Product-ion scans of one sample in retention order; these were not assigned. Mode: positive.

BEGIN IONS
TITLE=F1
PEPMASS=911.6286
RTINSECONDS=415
514.2367 4
911.6335 100
END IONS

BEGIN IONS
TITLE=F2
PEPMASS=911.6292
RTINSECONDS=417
909.5165 1
911.6297 100
END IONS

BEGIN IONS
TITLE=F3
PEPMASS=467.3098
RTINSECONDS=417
123.0428 7
223.0953 9
238.1111 7
293.1235 6
467.3101 100
END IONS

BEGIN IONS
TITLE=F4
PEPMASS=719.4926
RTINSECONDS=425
123.0435 1
293.1306 1
677.4334 1
716.4708 1
716.9814 1
719.4935 100
END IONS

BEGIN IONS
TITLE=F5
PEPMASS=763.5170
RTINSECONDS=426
209.0811 3
760.4868 5
763.5214 100
END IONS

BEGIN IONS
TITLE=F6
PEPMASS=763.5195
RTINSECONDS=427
309.1360 4
369.1835 5
763.5181 100
END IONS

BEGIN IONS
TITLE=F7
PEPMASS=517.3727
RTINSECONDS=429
80.9496 5
117.0557 7
517.3721 100
END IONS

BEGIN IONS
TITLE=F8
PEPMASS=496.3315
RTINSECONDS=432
101.0615 3
123.0407 6
137.0565 5
195.1001 3
211.0969 4
251.1229 4
267.1234 4
293.1769 3
496.3305 100
END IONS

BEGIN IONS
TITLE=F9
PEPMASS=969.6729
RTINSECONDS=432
969.6696 100
END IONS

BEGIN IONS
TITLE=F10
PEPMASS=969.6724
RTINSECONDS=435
967.6232 3
969.6713 100
END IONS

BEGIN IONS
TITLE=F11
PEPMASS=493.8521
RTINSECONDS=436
235.1298 89
307.1499 80
309.2027 100
END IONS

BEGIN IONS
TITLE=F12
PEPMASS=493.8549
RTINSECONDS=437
123.0399 73
123.0820 81
163.0728 70
175.0360 100
437.2178 94
END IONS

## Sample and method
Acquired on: maXis
Study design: Untargeted LC-MS/MS metabolomics of rhinoceros fecal extracts from a zoo, collected across many animals and time points. The design includes blanks, pooled QC, spiked QC and standard mixes.
Method: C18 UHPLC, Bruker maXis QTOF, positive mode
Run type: blank
Project: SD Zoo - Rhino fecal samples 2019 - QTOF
